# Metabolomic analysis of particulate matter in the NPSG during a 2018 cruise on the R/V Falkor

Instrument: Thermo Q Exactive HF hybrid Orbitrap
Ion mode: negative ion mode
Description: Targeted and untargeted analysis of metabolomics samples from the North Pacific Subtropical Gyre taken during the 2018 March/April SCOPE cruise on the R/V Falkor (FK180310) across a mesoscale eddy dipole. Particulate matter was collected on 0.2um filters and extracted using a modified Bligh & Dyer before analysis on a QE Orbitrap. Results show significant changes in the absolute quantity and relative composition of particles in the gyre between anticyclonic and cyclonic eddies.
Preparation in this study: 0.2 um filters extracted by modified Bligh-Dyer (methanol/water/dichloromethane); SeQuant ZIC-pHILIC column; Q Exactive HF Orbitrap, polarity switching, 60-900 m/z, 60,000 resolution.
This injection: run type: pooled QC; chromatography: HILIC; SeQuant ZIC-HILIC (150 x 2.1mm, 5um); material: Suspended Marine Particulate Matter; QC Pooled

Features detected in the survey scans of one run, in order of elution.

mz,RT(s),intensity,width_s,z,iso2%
78.918,652,5.3e5,5,-,-
255.233,652,4.9e5,227,-,-
348.870,652,4.1e5,5,-,-
172.957,652,3.5e5,5,-,-
92.959,652,2.6e5,8,-,-
122.966,652,2.6e5,5,-,-
141.965,652,2.2e5,19,-,-
154.946,652,1.6e5,17,-,-
333.156,652,1.1e5,12,-,-
155.071,652,9.8e4,20,-,-
263.114,652,9.2e4,9,-,-
237.124,652,8.5e4,9,-,-
166.957,652,8.4e4,8,-,-
60.979,652,2.1e5,22,-,-
143.107,652,2.0e5,18,-,-
187.062,652,1.2e5,16,-,-
87.019,652,8.6e4,8,-,-
217.108,653,1.1e5,24,-,-
213.073,654,1.1e5,16,-,-
61.001,655,4.1e5,9,-,-
136.076,655,8.5e4,8,-,-
174.974,655,7.9e4,21,-,-
352.146,656,1.6e5,13,-,-
61.027,656,1.5e5,8,-,-
90.009,658,1.9e5,5,-,-
93.008,658,1.7e5,10,-,-
103.039,658,9.0e4,8,-,-
190.974,659,4.2e5,213,-,-
173.082,659,1.1e5,40,-,-
61.037,659,1.1e5,6,-,-
60.974,660,1.6e5,45,-,-
96.056,660,1.0e5,7,-,-
61.010,661,1.5e5,12,-,-
144.056,661,9.6e4,9,-,-
99.019,661,9.6e4,5,-,-
150.958,661,8.4e4,6,-,-
191.056,662,4.5e5,85,-,-
65.997,662,2.7e5,10,-,-
110.035,662,2.4e5,15,-,-
111.055,662,1.9e5,12,-,-
97.040,662,1.5e5,11,-,-
125.035,662,1.3e5,14,-,-
132.029,663,2.5e5,15,-,-
560.877,663,1.3e5,29,-,-
221.066,663,1.2e5,21,-,-
64.000,663,1.0e5,7,-,-
202.073,663,8.1e4,7,-,-
174.940,663,8.6e4,37,-,-
60.870,664,5.5e5,9,-,-
173.045,665,6.6e5,122,-,-
131.034,665,5.2e5,18,-,-
192.972,665,1.8e5,36,-,-
144.975,665,1.0e5,22,-,-
201.113,665,8.7e4,8,-,-
220.944,665,7.8e4,8,-,-
60.967,666,6.9e5,6,-,-
96.911,666,9.3e4,17,-,-
61.017,667,5.5e5,6,-,-
60.974,667,1.5e5,9,-,-
60.870,669,5.8e5,6,-,-
185.082,669,1.7e5,109,-,-
121.040,671,1.6e5,37,-,-
111.019,671,1.3e5,10,-,-
157.997,671,8.4e4,7,-,-
61.027,672,2.5e5,34,-,-
189.040,672,2.4e5,46,-,-
89.023,672,1.1e5,26,-,-
213.073,672,1.0e5,12,-,-
131.034,673,4.2e5,13,-,-
114.935,673,3.5e5,255,-,-
196.025,673,2.1e5,35,-,-
177.040,673,2.3e5,36,-,-
119.024,673,8.5e4,11,-,-
152.034,674,9.8e4,8,-,-
83.049,675,9.6e4,5,-,-
134.035,676,3.3e5,13,-,-
122.035,676,3.1e5,5,-,-
138.066,676,1.4e5,25,-,-
202.073,676,1.3e5,8,-,-
68.013,677,5.9e5,5,-,-
92.024,677,4.9e5,6,-,-
65.013,677,4.8e5,6,-,-
82.029,677,4.2e5,5,-,-
82.040,677,3.6e5,5,-,-
136.051,677,3.6e5,5,-,-
148.051,677,3.0e5,5,-,-
95.024,677,2.0e5,5,-,-
99.019,677,1.8e5,5,-,-
84.008,677,1.6e5,35,-,-
114.019,677,1.5e5,9,-,-
150.959,677,1.1e5,6,-,-
173.977,677,1.1e5,18,-,-
190.073,677,9.5e4,12,-,-
198.078,677,9.3e4,9,-,-
116.024,677,9.0e4,8,-,-
100.039,677,7.9e4,6,-,-
89.023,678,7.7e4,6,-,-
60.974,680,2.0e5,29,-,-
90.009,680,2.0e5,6,-,-
157.015,680,1.2e5,7,-,-
61.010,681,1.6e5,5,-,-
245.103,681,1.1e5,7,-,-
60.870,682,5.3e5,8,-,-
171.067,682,3.5e5,11,-,-
157.051,682,2.7e5,8,-,-
121.043,683,6.5e5,5,-,-
147.067,683,1.8e5,29,-,-
61.009,683,1.7e5,43,-,-
135.982,683,1.2e5,7,-,-
273.134,684,1.3e5,5,-,-
243.124,684,1.3e5,59,-,-
133.984,685,5.7e5,215,-,-
148.032,686,1.1e5,9,-,-
60.967,687,5.4e5,6,-,-
560.876,687,1.3e5,26,-,-
171.015,688,1.3e5,19,-,-
89.023,688,1.0e5,13,-,-
105.935,688,1.0e5,13,-,-
61.114,689,6.8e5,7,-,-
60.870,689,6.2e5,7,-,-
231.088,690,1.2e5,14,-,-
60.983,691,6.6e5,3,-,-
171.138,691,1.3e5,28,-,-
187.097,691,1.2e5,58,-,-
172.062,691,1.1e5,23,-,-
108.019,692,1.5e5,13,-,-
121.040,692,1.2e5,10,-,-
137.035,692,1.2e5,45,-,-
157.015,692,1.0e5,10,-,-
96.911,692,8.3e4,9,-,-
114.019,693,1.0e5,7,-,-
133.051,693,3.1e5,4,-,-
146.071,693,1.5e5,29,-,-
97.065,695,1.6e5,104,-,-
101.034,697,1.5e5,80,-,-
227.361,698,1.7e5,9,-,-
155.071,698,8.3e4,7,-,-
91.021,699,2.4e5,132,-,-
233.103,699,1.1e5,23,-,-
148.051,700,5.4e5,5,-,-
92.024,700,5.2e5,5,-,-
136.051,700,5.2e5,5,-,-
120.056,700,4.6e5,16,-,-
105.045,700,4.5e5,5,-,-
130.040,700,4.2e5,5,-,-
131.035,700,4.1e5,5,-,-
118.040,700,4.0e5,5,-,-
134.035,700,3.9e5,5,-,-
186.078,700,3.0e5,6,-,-
61.027,700,2.9e5,27,-,-
177.077,700,2.7e5,27,-,-
138.066,700,2.4e5,5,-,-
162.066,700,2.2e5,3,-,-
124.051,700,2.2e5,6,-,-
198.078,700,1.8e5,15,-,-
144.056,700,1.8e5,31,-,-
93.008,700,1.7e5,20,-,-
187.061,700,1.6e5,32,-,-
201.077,700,1.6e5,25,-,-
99.019,700,1.5e5,34,-,-
173.977,700,1.2e5,17,-,-
213.073,700,1.0e5,18,-,-
217.108,700,9.3e4,13,-,-
107.024,701,2.4e5,5,-,-
157.123,701,2.3e5,97,-,-
189.078,701,2.3e5,15,-,-
60.974,701,1.5e5,10,-,-
73.028,703,3.8e5,121,-,-
173.008,703,1.9e5,15,-,-
61.010,703,1.6e5,13,-,-
101.023,703,1.5e5,48,-,-
149.962,703,1.1e5,16,-,-
148.032,703,9.9e4,11,-,-
149.994,703,8.6e4,4,-,-
245.103,703,7.8e4,7,-,-
90.009,704,1.7e5,15,-,-
237.124,704,9.8e4,13,-,-
560.876,705,1.3e5,11,-,-
65.013,706,4.7e5,4,-,-
121.051,706,3.4e5,20,-,-
147.067,706,1.6e5,20,-,-
145.051,707,6.3e5,11,-,-
187.062,707,1.4e5,24,-,-
174.941,707,9.5e4,8,-,-
113.060,707,8.3e4,10,-,-
60.967,708,6.9e5,5,-,-
337.906,708,6.7e5,150,-,-
61.017,708,5.5e5,7,-,-
227.358,708,1.9e5,11,-,-
333.156,708,8.2e4,16,-,-
162.067,709,1.4e5,9,-,-
257.922,709,1.1e5,6,-,-
160.051,709,1.1e5,14,-,-
60.870,713,5.6e5,4,-,-
108.019,713,2.0e5,7,-,-
149.046,713,1.3e5,11,-,-
97.040,713,1.3e5,9,-,-
125.035,713,1.2e5,6,-,-
94.913,713,1.1e5,13,-,-
68.013,713,4.8e5,7,-,-
